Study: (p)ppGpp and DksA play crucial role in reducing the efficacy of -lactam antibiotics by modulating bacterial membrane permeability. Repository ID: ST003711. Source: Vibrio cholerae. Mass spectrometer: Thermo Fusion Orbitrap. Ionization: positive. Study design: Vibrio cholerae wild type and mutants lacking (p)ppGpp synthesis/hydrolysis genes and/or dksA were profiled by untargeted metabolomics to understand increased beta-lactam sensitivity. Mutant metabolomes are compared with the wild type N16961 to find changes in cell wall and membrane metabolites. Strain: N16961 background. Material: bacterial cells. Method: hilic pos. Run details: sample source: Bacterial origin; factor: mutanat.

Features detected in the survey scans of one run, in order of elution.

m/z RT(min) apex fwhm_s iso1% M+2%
532.4397 4.15 6.1e3 32 - -
282.2792 4.15 6.0e3 131 - -
426.8401 4.15 5.8e3 9 - -
309.2466 4.15 5.6e3 96 - -
419.6711 4.15 5.5e3 58 - -
448.8404 4.15 5.3e3 11 - -
112.0758 4.15 5.3e3 14 - -
606.2910 4.15 5.2e3 7 - -
389.0951 4.15 5.1e3 43 - -
520.7755 4.15 4.8e3 12 - -
216.9276 4.18 4.7e4 21 - -
380.7668 4.18 2.7e4 23 - -
364.7928 4.18 2.7e4 23 - -
270.8756 4.18 2.4e4 19 - -
94.0653 4.18 2.0e4 352 - -
536.1655 4.18 1.7e4 296 - -
298.0969 4.18 1.6e4 85 - -
408.6261 4.18 1.6e4 57 - -
438.7255 4.18 1.1e4 28 - -
514.6554 4.18 9.8e3 19 - -
254.9016 4.18 9.4e3 21 - -
333.8531 4.18 8.9e3 25 - -
368.7879 4.18 8.6e3 9 - -
200.9537 4.18 8.6e3 20 - -
424.7486 4.18 7.8e3 14 - -
245.0962 4.18 7.8e3 18 - -
523.1733 4.18 6.7e3 21 - -
391.8117 4.18 6.3e3 14 - -
394.8922 4.18 6.1e3 12 - -
468.8248 4.18 5.9e3 11 - -
708.5937 4.18 5.8e3 11 - -
242.0772 4.18 5.8e3 19 - -
532.6267 4.18 5.7e3 25 - -
481.7185 4.18 5.5e3 12 - -
362.9740 4.18 5.5e3 55 - -
118.1227 4.18 5.4e3 115 - -
483.7157 4.18 5.1e3 14 - -
199.2057 4.18 4.8e3 51 - -
913.3387 4.18 4.7e3 18 - -
282.0487 4.21 2.0e4 28 - -
446.2386 4.21 1.7e4 166 26 -
440.7227 4.21 1.6e4 23 - -
454.6994 4.21 1.1e4 25 - -
525.2809 4.21 9.4e3 78 - -
413.2172 4.21 8.9e3 60 - -
710.5911 4.21 7.0e3 18 - -
292.8863 4.21 6.9e3 19 - -
908.3841 4.21 6.7e3 41 - -
572.6140 4.21 6.5e3 32 - -
560.7286 4.21 6.4e3 12 - -
764.3488 4.21 6.1e3 34 - -
662.5205 4.21 5.6e3 20 - -
215.8447 4.21 5.6e3 34 - -
528.6319 4.21 5.0e3 14 - -
223.9722 4.24 9.2e3 7 - -
664.5177 4.24 6.5e3 32 - -
306.2640 4.24 6.0e3 37 - -
910.3812 4.24 5.3e3 30 - -
512.6580 4.24 5.0e3 27 - -
151.0965 4.24 5.0e3 7 - -
606.5593 4.24 4.8e3 23 - -
760.2203 4.24 4.5e3 14 - -
247.0938 4.26 6.7e4 76 13 -
244.0928 4.26 6.4e4 21 - -
775.8553 4.26 2.8e4 7 - -
796.7846 4.26 2.4e4 23 - -
777.8524 4.26 2.3e4 7 - -
773.8579 4.26 2.1e4 7 - -
754.9258 4.26 2.1e4 7 - -
175.0017 4.26 1.9e4 9 - -
794.7873 4.26 1.9e4 9 - -
798.7817 4.26 1.9e4 25 - -
819.7110 4.26 1.8e4 30 - -
817.7142 4.26 1.8e4 32 - -
756.9230 4.26 1.6e4 9 - -
779.8496 4.26 1.4e4 16 - -
820.6722 4.26 1.2e4 23 - -
801.7399 4.26 1.1e4 35 - -
864.5283 4.26 1.0e4 32 - -
863.5671 4.26 9.3e3 43 - -
868.5229 4.26 9.1e3 28 - -
799.7428 4.26 8.7e3 21 - -
866.5254 4.26 8.5e3 41 - -
778.8132 4.26 8.4e3 9 - -
826.6637 4.26 8.4e3 21 - -
887.4548 4.26 8.1e3 30 - -
150.0065 4.26 7.8e3 12 - -
805.7341 4.26 7.7e3 27 - -
780.8107 4.26 7.4e3 50 - -
884.4970 4.26 7.4e3 30 - -
842.6377 4.26 6.9e3 28 - -
848.5540 4.26 6.1e3 25 - -
302.7456 4.26 6.1e3 43 - -
266.7531 4.26 6.1e3 96 - -
860.5342 4.26 5.2e3 16 - -
218.1540 4.26 4.8e3 48 - -
297.2173 4.29 1.3e4 78 - -
845.5957 4.29 1.1e4 28 - -
862.5310 4.29 7.2e3 21 - -
284.2948 4.29 6.9e3 222 - -
